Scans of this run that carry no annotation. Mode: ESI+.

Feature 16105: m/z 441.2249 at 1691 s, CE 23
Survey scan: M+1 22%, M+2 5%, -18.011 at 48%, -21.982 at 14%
++++ [>50%]	441.2244
++ [4-15%]	308.8255	271.8563	184.1651
+ [<4%]	183.8056	165.1389

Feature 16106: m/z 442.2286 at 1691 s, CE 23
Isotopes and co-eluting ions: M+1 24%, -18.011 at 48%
++++ [>50%]	442.2276
++ [4-15%]	230.4071	174.5272	139.4027	83.2401	62.4120	56.4574	51.0538

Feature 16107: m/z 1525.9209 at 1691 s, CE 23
++++ [>50%]	1030.0817	989.5181	448.1141	427.7928	398.8443	376.4587	303.9865	268.5733	201.5122	156.5948

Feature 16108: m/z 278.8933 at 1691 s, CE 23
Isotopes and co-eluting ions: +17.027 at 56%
++++ [>50%]	234.9680	186.4639	141.7922	122.6432	88.7489	86.2591	84.9173	78.4016	72.3053	62.3236	61.4960	56.5477	53.4626

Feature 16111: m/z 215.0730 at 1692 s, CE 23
++++ [>50%]	215.0727
+++ [15-50%]	204.9326	104.9254

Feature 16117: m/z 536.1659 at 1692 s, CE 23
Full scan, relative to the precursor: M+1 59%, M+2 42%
++++ [>50%]	503.1049	415.0367	299.0623	281.0506
+++ [15-50%]	326.7841	250.1231	195.9498	190.7970	179.0392	139.9415	88.9617	58.0468

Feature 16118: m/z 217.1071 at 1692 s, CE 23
++++ [>50%]	217.1082
+++ [15-50%]	190.8981	155.0702	137.9265	124.8951

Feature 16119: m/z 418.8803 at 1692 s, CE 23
++++ [>50%]	340.9540	241.3432	192.5651	178.4174	120.7733	55.8249

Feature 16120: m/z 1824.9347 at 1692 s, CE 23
++++ [>50%]	1002.8621	316.0892	248.3844	241.1783	181.8249	159.3885

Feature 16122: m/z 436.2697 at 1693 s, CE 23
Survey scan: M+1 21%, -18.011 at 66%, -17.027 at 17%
++++ [>50%]	352.8657	198.4063	196.6208	97.5273	75.6359	70.4841	66.1529	66.0589	58.5990

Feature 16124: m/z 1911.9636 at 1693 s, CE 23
++++ [>50%]	1385.1425	1035.0411	985.3345	968.6232	839.8513	821.4706	778.8837	752.7913	701.5748	600.0506	562.2795	307.9826	242.3822	218.0522	150.0578

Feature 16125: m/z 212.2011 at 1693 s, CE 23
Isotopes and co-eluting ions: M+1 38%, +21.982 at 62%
++++ [>50%]	212.2006
+++ [15-50%]	186.7729	99.0918	84.0540
++ [4-15%]	67.0926

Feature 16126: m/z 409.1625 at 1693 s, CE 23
++++ [>50%]	409.1631
+++ [15-50%]	307.0420	228.1190	182.2168	125.9272

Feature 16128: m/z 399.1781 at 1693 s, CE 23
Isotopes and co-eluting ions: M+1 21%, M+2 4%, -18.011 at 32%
++++ [>50%]	399.1777
+ [<4%]	378.4620	218.6667	191.3261	155.5347	148.6868	142.3623	82.5274	71.6972	67.1453	67.1028	57.7227	54.1900	52.4211	50.7191

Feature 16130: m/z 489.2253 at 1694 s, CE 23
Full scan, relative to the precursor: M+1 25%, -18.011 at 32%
++++ [>50%]	489.2245
++ [4-15%]	451.3571	231.1533	103.1159	67.0384	55.0246

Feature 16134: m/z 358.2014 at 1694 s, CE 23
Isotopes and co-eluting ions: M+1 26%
++++ [>50%]	214.6465	202.7063	158.3452	88.7102	74.5336	69.7943	66.3748	55.1342

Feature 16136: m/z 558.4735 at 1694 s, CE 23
++++ [>50%]	406.0323	325.7810	185.1000	102.9036	82.8760	72.0895

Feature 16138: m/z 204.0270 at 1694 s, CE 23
++++ [>50%]	204.0272
+++ [15-50%]	82.0239	66.0710	60.9767

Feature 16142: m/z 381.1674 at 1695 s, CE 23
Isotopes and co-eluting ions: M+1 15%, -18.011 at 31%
++++ [>50%]	381.1669
++ [4-15%]	295.2965	273.6965	227.8160	118.0746

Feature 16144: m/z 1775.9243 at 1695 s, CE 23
++++ [>50%]	1480.5382	1164.4227	1146.7361	663.6923	519.7891	337.1208	212.4208

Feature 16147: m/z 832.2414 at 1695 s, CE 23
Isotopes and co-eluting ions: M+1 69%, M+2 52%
++++ [>50%]	355.0701
+++ [15-50%]	429.0884	415.0356	299.0623	221.0852
++ [4-15%]	782.8326	713.0023	503.1084	281.0506	239.0953	202.9940

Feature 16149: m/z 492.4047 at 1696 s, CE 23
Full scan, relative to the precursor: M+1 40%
++++ [>50%]	422.1523	289.8435	287.9301	258.7592	107.8571	83.9525	82.0739

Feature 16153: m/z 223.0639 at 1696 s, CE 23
++++ [>50%]	223.0636
+++ [15-50%]	123.0791	111.8872	87.0715	81.9156	73.9058

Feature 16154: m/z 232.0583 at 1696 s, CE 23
++++ [>50%]	232.0583
+++ [15-50%]	163.2144	120.0790	67.0243
++ [4-15%]	188.1602	178.0615

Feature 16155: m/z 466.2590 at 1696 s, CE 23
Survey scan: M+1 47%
++++ [>50%]	409.1847	271.7827	269.0263	258.9839	240.9212	206.2275	203.0978	102.0599	65.0972

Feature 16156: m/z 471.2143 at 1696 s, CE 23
++++ [>50%]	471.2143	202.0657
+++ [15-50%]	460.4713	360.6624	250.2200	213.9178

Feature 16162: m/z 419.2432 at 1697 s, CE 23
++++ [>50%]	300.2935	282.9044	202.0889	174.8694
+++ [15-50%]	151.1475	87.9819

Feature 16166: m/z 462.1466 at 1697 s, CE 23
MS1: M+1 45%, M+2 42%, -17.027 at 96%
++++ [>50%]	431.5043	387.2159	370.6673	276.9529	253.8851	246.9521	64.8928	59.9887

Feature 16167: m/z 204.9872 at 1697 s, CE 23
++++ [>50%]	204.9873
++ [4-15%]	202.0889	88.9782

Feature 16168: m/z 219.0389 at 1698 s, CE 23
++++ [>50%]	219.0384
+++ [15-50%]	68.0165

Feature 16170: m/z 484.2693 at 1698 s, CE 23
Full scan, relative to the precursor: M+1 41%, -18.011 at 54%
++++ [>50%]	345.9144	306.9567	285.0825	165.0181	137.8916

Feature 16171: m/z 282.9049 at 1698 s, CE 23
++++ [>50%]	202.0890	172.0477	146.9937	88.9779	75.0923
+++ [15-50%]	105.9009

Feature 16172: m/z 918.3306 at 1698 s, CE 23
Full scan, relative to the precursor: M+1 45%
++++ [>50%]	813.1406	703.0645	617.4003	536.5659	472.0379	378.4434	325.1119

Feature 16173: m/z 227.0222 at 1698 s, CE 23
++++ [>50%]	181.1565	113.0045	98.9593	90.0955

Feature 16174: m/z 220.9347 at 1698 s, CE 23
++++ [>50%]	90.9766
+++ [15-50%]	176.8776	147.1268	98.0045	53.0541

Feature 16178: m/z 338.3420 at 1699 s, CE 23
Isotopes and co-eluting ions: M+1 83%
++++ [>50%]	338.3417
++ [4-15%]	271.9342	245.2433	238.7625	198.8788	156.0509	69.9444	68.0242	51.9537

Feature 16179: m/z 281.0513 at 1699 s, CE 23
++++ [>50%]	281.0521	251.2311	61.9243

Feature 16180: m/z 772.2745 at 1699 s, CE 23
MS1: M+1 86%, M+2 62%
++++ [>50%]	755.3427	671.2020	663.7899	557.8704	315.2384	201.0541	170.7975	152.1096	126.9902

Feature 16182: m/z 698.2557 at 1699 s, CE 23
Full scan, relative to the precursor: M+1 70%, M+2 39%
++++ [>50%]	369.1223	295.1040	239.0949	221.0852
+++ [15-50%]	685.7834	452.6755	409.1240	299.0604	271.9656	117.9597	87.8741

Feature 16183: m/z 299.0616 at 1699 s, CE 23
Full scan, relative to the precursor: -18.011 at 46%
++++ [>50%]	272.6551	205.6100	122.3656	107.4922	89.6414	79.6860	73.1678	65.6724	60.5229	56.3404	55.3647

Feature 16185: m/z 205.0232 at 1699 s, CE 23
++++ [>50%]	205.0231
+++ [15-50%]	202.0889	88.9781
++ [4-15%]	200.1903	81.0910

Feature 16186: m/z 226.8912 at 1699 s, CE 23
++++ [>50%]	202.0889	112.9808	85.0388
+++ [15-50%]	148.1559	127.9205

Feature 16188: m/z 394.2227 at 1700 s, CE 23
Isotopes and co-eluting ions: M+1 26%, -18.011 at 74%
++++ [>50%]	389.1556	273.1386	155.5254	89.8392	69.6104	54.1607

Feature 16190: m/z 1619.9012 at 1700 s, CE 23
++++ [>50%]	695.2172	496.2457	458.8067	375.8778	190.5034	187.2571

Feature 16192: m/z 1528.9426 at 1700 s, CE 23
++++ [>50%]	1338.5774	1335.2839	809.8586	602.2946	595.2988	586.1546	509.5842	489.4747	476.2895	450.6362	397.7940	273.7317

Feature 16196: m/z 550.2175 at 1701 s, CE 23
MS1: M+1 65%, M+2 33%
++++ [>50%]	337.0558	237.7572	175.0902	151.9436	64.0847

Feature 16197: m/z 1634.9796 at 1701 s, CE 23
++++ [>50%]	1577.5702	1499.5225	1262.7192	973.1093	296.7754	254.7695	249.8783	219.9600	211.8534	190.4939

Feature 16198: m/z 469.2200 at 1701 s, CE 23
++++ [>50%]	469.2192
+++ [15-50%]	389.9215	321.1147	201.0379	156.8105	134.9861	114.1146	63.9144	61.9454	56.9698

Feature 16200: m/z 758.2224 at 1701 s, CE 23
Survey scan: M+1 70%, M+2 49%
++++ [>50%]	429.0883	299.0618
+++ [15-50%]	503.1058	415.0354	359.0284	355.0706	281.0513	221.0847
++ [4-15%]	758.2181	584.1711	538.9760	479.1102	369.1206	341.0177	239.0952	225.0429	167.0557	149.0454

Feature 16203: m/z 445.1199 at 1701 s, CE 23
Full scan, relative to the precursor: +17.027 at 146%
++++ [>50%]	359.0287	343.0750	127.0889	91.0024	87.9515	66.0787

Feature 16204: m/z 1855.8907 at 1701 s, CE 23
++++ [>50%]	574.8350	154.0133

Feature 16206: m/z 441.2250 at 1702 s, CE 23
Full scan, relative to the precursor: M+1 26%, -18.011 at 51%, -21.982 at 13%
++++ [>50%]	441.2245
++ [4-15%]	431.6837	425.3041	371.3537	288.2956	261.3166	233.9215	183.1163	82.8697

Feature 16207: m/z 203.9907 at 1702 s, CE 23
++++ [>50%]	203.9908
+++ [15-50%]	202.0656
++ [4-15%]	151.1307	111.0491

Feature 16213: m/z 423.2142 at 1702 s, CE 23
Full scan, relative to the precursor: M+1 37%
++++ [>50%]	423.2139
++ [4-15%]	349.9148	263.0875	218.1526	111.1002

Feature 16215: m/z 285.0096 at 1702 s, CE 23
++++ [>50%]	275.1198	250.1412	143.1115	115.0247	106.9811	84.0492

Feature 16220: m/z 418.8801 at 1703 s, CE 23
++++ [>50%]	246.2122	212.4901	127.4845	117.7419	110.7667	91.3163	86.7243	73.3835	59.7401	59.0323	52.1196

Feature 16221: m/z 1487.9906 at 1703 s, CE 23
++++ [>50%]	1467.7919	1466.7086	1269.9310	906.5688	729.1511	422.4270	417.3517	203.2476	173.9808

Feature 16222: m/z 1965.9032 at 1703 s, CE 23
++++ [>50%]	1400.6708	780.0151	765.5754	558.0906	394.6782	218.2889	208.4735

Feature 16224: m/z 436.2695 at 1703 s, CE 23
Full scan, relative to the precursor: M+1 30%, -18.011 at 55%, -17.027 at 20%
++++ [>50%]	380.0880	326.8861	239.0461	192.8485	75.9450

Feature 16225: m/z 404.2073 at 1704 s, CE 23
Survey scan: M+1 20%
++++ [>50%]	358.5254	202.0890	138.9417	111.4959	81.2685	75.4511	58.0941	53.4665
+++ [15-50%]	86.3835	70.5390	62.2171	52.8127

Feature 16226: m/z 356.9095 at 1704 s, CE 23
++++ [>50%]	137.0021	86.0082	61.0582

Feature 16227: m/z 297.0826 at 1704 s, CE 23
++++ [>50%]	290.3125	289.3824	258.7336	192.7563	161.7199	157.3912	147.7086	63.0445

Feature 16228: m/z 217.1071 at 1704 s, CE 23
++++ [>50%]	217.1068
+++ [15-50%]	182.9443	175.8920	167.0840	139.9596	64.9031

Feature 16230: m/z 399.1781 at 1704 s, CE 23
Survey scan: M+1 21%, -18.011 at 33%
++++ [>50%]	399.1777
+ [<4%]	375.4218	370.4267	229.9307	67.0494

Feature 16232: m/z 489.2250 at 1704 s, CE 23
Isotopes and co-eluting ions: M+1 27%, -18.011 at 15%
++++ [>50%]	489.2250
++ [4-15%]	356.3204	295.8086	93.8628	60.8888

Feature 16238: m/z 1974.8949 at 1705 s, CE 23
++++ [>50%]	1695.8479	1498.6572	1437.3048	1414.1188	1182.6736	1088.9507	604.2294	495.4781	379.8748	302.3612	202.0657	194.7036	159.2278	150.2798

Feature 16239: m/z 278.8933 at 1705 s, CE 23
++++ [>50%]	183.1544	150.0799	126.9360	67.0645

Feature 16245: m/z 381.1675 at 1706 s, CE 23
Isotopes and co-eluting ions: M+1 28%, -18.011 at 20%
++++ [>50%]	381.1671
++ [4-15%]	354.2681	337.8695	332.3217	86.1049

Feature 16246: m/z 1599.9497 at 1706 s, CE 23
++++ [>50%]	1115.3182	941.5304	790.8605	598.1516	512.9460	467.0475	383.6456	353.2074	255.0482

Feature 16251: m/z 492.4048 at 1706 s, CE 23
++++ [>50%]	229.8371	157.9971	103.9512	93.0736	90.0734

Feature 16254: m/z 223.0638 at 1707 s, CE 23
++++ [>50%]	223.0632
+++ [15-50%]	64.4683	60.8271	58.8947	53.7293	50.4107

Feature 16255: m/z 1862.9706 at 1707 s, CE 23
++++ [>50%]	1011.2419	940.7112	940.5888	202.0889	172.2318

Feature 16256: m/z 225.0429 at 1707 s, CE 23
++++ [>50%]	225.0432
+++ [15-50%]	158.9162	87.0155	82.9187	54.0646

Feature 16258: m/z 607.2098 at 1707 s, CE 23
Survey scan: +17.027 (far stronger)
++++ [>50%]	583.7142	524.7636	340.0190	209.7955	195.7814	148.0662	76.0970

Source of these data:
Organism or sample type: Homo sapiens
Acquired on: Thermo Orbitrap Exploris 240
Sample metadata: material: cultured fibroblast cells; strain: HFF-hTERT fibroblasts; treatment: mock infection; time: 72 hours post infection; sample source: Primary human fibroblast cells (HFF); infection status: Uninfected
Study: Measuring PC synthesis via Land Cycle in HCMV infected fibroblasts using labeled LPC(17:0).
